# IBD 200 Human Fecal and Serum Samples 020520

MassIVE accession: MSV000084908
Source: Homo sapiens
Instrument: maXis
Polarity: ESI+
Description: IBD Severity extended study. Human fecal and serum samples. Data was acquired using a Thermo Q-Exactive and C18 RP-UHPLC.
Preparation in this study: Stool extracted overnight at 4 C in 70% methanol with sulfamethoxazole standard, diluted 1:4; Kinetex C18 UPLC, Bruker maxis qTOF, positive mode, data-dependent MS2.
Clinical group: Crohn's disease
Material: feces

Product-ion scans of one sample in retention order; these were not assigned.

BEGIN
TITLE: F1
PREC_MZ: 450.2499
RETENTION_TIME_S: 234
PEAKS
    89.0578 (30.50)
    133.0846 (12.50)
    177.1094 (9.82)
    188.1033 (10.12)
    201.9830 (9.82)
    233.0692 (9.67)
    243.1260 (9.38)
    302.9584 (10.57)
    405.6939 (8.93)
    425.2152 (13.39)
    447.2348 (100.00)
    447.7365 (63.84)
    448.2297 (22.17)
END

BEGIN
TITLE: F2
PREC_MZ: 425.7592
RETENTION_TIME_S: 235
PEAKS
    58.0431 (10.87)
    73.0302 (11.69)
    80.0534 (14.33)
    87.0440 (13.01)
    89.0583 (100.00)
    102.0672 (25.05)
    111.0713 (13.34)
    124.0789 (44.97)
    133.0840 (97.36)
    162.9158 (13.18)
    177.1118 (36.91)
    180.0979 (16.64)
    233.0651 (10.54)
    303.1712 (21.58)
    331.2155 (14.33)
    403.7084 (11.36)
END

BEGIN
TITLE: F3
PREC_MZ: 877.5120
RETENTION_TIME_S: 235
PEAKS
    877.3466 (2.55)
    877.4977 (100.00)
END

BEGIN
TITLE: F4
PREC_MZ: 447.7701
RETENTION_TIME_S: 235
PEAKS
    89.0597 (90.88)
    102.0670 (22.42)
    122.0642 (23.61)
    133.0839 (100.00)
    134.0873 (18.30)
    144.0769 (51.94)
    155.0691 (28.32)
    166.0889 (50.76)
    173.1293 (17.41)
    177.1097 (45.15)
    221.1343 (28.61)
    259.0901 (18.59)
    262.1332 (31.88)
    284.1370 (24.49)
    317.9316 (17.70)
    425.2244 (65.21)
END

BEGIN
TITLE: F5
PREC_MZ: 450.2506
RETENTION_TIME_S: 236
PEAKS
    89.0575 (8.95)
    133.0830 (14.99)
    177.1107 (10.43)
    240.1144 (8.58)
    447.2330 (100.00)
    447.7360 (62.79)
    448.2417 (11.41)
END

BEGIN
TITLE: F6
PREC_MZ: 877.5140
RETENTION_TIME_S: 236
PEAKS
    133.0821 (100.00)
END

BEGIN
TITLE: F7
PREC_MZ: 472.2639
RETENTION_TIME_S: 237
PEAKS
    133.0842 (19.13)
    144.0747 (26.09)
    177.1103 (18.15)
    229.1511 (21.43)
    469.2488 (100.00)
    469.7477 (70.80)
    470.2500 (29.20)
END

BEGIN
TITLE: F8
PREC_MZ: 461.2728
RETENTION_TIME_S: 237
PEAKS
    80.0533 (4.25)
    89.0586 (98.63)
    122.0611 (5.77)
    124.0787 (6.20)
    131.0695 (4.83)
    133.0841 (100.00)
    135.0926 (5.36)
    144.0746 (41.58)
    166.0903 (20.10)
    177.1090 (47.34)
    178.1142 (6.77)
    188.0995 (9.13)
    221.1339 (17.85)
    265.1603 (8.76)
    309.1901 (6.04)
    331.1708 (5.93)
    359.8700 (4.36)
    370.8777 (5.09)
    375.1957 (4.88)
    391.1891 (4.15)
    419.2212 (4.93)
END

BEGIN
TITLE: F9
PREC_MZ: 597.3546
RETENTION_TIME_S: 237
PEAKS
    129.1008 (67.81)
    595.3286 (100.00)
END

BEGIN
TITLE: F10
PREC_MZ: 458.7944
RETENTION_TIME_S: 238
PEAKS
    89.0590 (77.54)
    107.0696 (4.84)
    117.0883 (5.22)
    122.0614 (7.39)
    124.0807 (4.14)
    133.0840 (100.00)
    134.0819 (4.59)
    144.0757 (52.73)
    166.0894 (26.88)
    175.0968 (5.73)
    177.1105 (60.45)
    188.1031 (8.79)
    213.1613 (6.18)
    221.1351 (16.94)
    232.1240 (4.39)
    243.1182 (4.59)
    287.1439 (6.30)
    375.1981 (6.75)
    419.2249 (4.39)
    436.2129 (5.41)
    457.2318 (16.69)
END

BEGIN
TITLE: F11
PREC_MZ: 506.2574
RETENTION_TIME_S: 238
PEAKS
    233.0707 (8.87)
    251.0727 (6.29)
    277.0959 (5.11)
    370.1785 (5.73)
    370.6762 (4.21)
    436.2120 (6.91)
    439.2225 (4.27)
    458.7339 (5.11)
    472.2551 (100.00)
    472.7563 (46.02)
    473.2619 (10.73)
    480.2369 (35.01)
    480.7419 (19.71)
    481.2446 (7.47)
END

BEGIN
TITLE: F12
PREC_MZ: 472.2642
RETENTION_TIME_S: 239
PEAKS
    89.0600 (33.39)
    133.0844 (23.07)
    144.0750 (16.74)
    177.1095 (12.36)
    188.1012 (15.17)
    229.1520 (58.02)
    469.2485 (100.00)
    469.7502 (92.97)
    470.2474 (21.66)
END

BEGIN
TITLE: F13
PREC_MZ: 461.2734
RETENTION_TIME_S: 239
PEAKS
    67.0145 (4.35)
    89.0588 (50.44)
    131.0683 (8.25)
    133.0843 (100.00)
    134.0874 (4.75)
    144.0755 (36.40)
    166.0883 (25.20)
    177.1101 (45.24)
    178.1111 (5.87)
    188.1029 (11.02)
    199.0924 (5.80)
    210.1170 (10.82)
    221.1364 (7.39)
    265.1596 (7.12)
    283.1700 (7.19)
    305.1560 (5.08)
    324.8855 (4.55)
    331.1783 (4.09)
    370.8844 (5.80)
    435.2199 (8.18)
    458.2331 (5.08)
END

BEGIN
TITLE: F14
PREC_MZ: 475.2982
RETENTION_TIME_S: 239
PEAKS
    70.0648 (6.57)
    89.0597 (5.64)
    120.0768 (7.65)
    229.1528 (26.93)
    472.2567 (100.00)
    472.7586 (96.53)
    473.2588 (24.51)
    473.7587 (8.07)
END

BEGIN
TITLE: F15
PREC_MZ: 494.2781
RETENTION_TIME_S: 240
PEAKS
    89.0595 (18.08)
    133.0848 (20.56)
    144.0738 (21.09)
    491.2616 (100.00)
    491.7607 (59.94)
    492.2598 (32.21)
END

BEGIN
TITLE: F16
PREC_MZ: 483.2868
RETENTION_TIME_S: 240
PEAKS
    87.0416 (6.24)
    89.0585 (69.38)
    90.0614 (4.44)
    102.0670 (9.57)
    117.0897 (4.80)
    131.0695 (4.84)
    133.0840 (100.00)
    134.0868 (6.32)
    135.1004 (5.44)
    144.0751 (64.26)
    166.0882 (37.60)
    175.0962 (8.69)
    177.1106 (59.18)
    178.1145 (10.65)
    188.1026 (29.35)
    189.1018 (4.56)
    210.1187 (5.97)
    221.1365 (23.50)
    265.1621 (5.44)
    481.2533 (5.88)
END

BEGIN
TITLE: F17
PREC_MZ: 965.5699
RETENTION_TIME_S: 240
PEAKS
    309.1899 (100.00)
END

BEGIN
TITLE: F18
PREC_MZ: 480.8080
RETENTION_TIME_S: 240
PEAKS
    80.0536 (5.47)
    87.0423 (8.47)
    89.0586 (88.13)
    122.0622 (9.40)
    124.0791 (7.09)
    131.0733 (4.54)
    133.0839 (100.00)
    134.0865 (6.01)
    144.0748 (78.03)
    155.0962 (5.93)
    166.0881 (40.82)
    175.0922 (6.24)
    177.1109 (60.84)
    188.0995 (17.18)
    190.1152 (5.78)
    201.1076 (4.54)
    210.1108 (4.62)
    221.1366 (15.49)
    232.1273 (8.01)
    261.1310 (6.63)
    265.1628 (4.54)
    303.1403 (7.47)
    305.1542 (7.63)
    331.1713 (5.93)
    349.1834 (8.86)
    375.1953 (8.86)
    391.1887 (5.78)
    414.3178 (4.47)
    437.2319 (4.39)
    479.2512 (15.26)
END

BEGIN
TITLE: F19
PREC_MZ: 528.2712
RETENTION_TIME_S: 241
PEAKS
    480.7453 (4.36)
    494.2686 (100.00)
    494.7715 (46.48)
    495.2739 (12.49)
    502.2488 (28.93)
    502.7560 (23.88)
    503.2457 (7.17)
END

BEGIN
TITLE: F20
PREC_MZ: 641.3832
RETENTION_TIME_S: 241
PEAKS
    187.1047 (75.22)
    285.7118 (60.95)
    436.3056 (55.24)
    602.0272 (73.34)
    639.3633 (100.00)
END

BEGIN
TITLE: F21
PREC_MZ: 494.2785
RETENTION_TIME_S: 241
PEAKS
    80.0536 (14.74)
    87.0426 (8.63)
    89.0589 (56.07)
    102.0660 (50.00)
    124.0773 (32.00)
    133.0838 (100.00)
    134.0871 (7.48)
    144.0744 (13.46)
    155.0960 (16.85)
    168.1068 (7.00)
    177.1096 (50.29)
    221.1353 (10.67)
    491.2618 (42.73)
    491.7636 (33.23)
    492.2624 (22.76)
END

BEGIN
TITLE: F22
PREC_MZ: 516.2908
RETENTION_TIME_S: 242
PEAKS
    133.0847 (18.24)
    144.0754 (11.37)
    166.0870 (13.88)
    177.1107 (16.96)
    513.2732 (100.00)
    513.7744 (37.71)
    514.2778 (27.77)
    514.7758 (15.73)
END

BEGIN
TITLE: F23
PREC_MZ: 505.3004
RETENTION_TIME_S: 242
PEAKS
    87.0431 (6.92)
    89.0589 (88.13)
    131.0686 (10.67)
    133.0840 (100.00)
    134.0872 (4.27)
    144.0746 (91.89)
    146.0943 (4.82)
    166.0892 (47.29)
    177.1102 (60.35)
    178.1109 (7.07)
    188.1017 (21.89)
    199.0947 (4.39)
    210.1147 (7.70)
    217.1048 (4.03)
    221.1370 (11.50)
    283.1762 (7.03)
    305.1568 (4.86)
END

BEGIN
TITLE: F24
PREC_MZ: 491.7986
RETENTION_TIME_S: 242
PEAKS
    73.0282 (9.20)
    80.0542 (21.44)
    87.0425 (7.25)
    89.0584 (100.00)
    102.0661 (36.40)
    124.0792 (14.64)
    133.0841 (83.40)
    144.0763 (7.97)
    146.0918 (7.25)
    155.0958 (16.46)
    166.0882 (11.21)
    175.0932 (5.12)
    177.1100 (30.37)
    178.1164 (4.60)
    199.1217 (5.51)
    221.1336 (13.01)
    240.1129 (4.14)
    263.1421 (4.53)
END

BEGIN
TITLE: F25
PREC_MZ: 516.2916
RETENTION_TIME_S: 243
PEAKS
    89.0583 (16.08)
    133.0845 (32.39)
    144.0766 (22.71)
    177.1128 (14.45)
    513.2720 (100.00)
    513.7772 (69.44)
    514.2750 (29.18)
END

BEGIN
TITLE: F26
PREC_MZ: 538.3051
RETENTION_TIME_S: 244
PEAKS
    89.0586 (22.28)
    133.0839 (30.69)
    144.0741 (39.90)
    166.0871 (32.91)
    177.1091 (20.17)
    535.2880 (100.00)
    535.7888 (69.31)
    536.2914 (43.62)
END

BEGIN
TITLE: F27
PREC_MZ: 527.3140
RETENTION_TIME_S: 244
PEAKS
    89.0586 (79.30)
    117.0918 (5.34)
    133.0841 (100.00)
    134.0872 (9.33)
    144.0751 (72.66)
    155.0961 (4.78)
    166.0877 (60.79)
    175.0924 (5.55)
    177.1107 (49.66)
    188.1015 (23.82)
    210.1138 (12.36)
    221.1356 (21.86)
    222.1386 (4.55)
    232.1278 (4.78)
    265.1598 (5.58)
END

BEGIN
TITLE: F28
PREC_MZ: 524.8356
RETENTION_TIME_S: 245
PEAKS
    87.0413 (4.59)
    89.0588 (61.57)
    117.0896 (5.16)
    122.0614 (10.26)
    131.0670 (4.16)
    133.0848 (100.00)
    134.0893 (5.38)
    144.0749 (86.13)
    146.0861 (6.82)
    166.0871 (64.50)
    168.1031 (4.45)
    175.0957 (10.69)
    177.1114 (55.66)
    178.1117 (7.32)
    188.1035 (14.84)
    199.1217 (4.95)
    210.1132 (17.36)
    221.1366 (15.14)
    232.1233 (5.60)
    261.1278 (5.60)
    265.1667 (4.81)
    277.1052 (5.45)
    287.1487 (10.04)
    331.1712 (4.66)
    349.1757 (4.66)
    419.2211 (6.10)
    435.2126 (4.88)
    463.2402 (4.45)
    523.2715 (18.80)
END

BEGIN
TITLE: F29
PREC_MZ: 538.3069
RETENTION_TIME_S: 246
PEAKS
    80.0535 (7.09)
    87.0425 (7.90)
    89.0590 (61.03)
    90.0608 (4.72)
    102.0662 (27.26)
    113.0594 (4.85)
    124.0788 (23.59)
    133.0843 (100.00)
    144.0740 (5.60)
    146.0932 (6.59)
    155.0985 (20.94)
    166.0882 (8.26)
    177.1102 (29.71)
    199.1238 (5.84)
    221.1359 (10.58)
    265.1640 (6.31)
    535.2878 (23.87)
    535.7875 (13.91)
    536.2913 (5.70)
END

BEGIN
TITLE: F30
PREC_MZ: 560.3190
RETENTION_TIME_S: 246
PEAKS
    89.0586 (19.91)
    133.0836 (34.15)
    144.0738 (23.26)
    166.0874 (33.02)
    188.1019 (15.72)
    557.3003 (100.00)
    557.8021 (78.19)
    558.3032 (36.02)
END
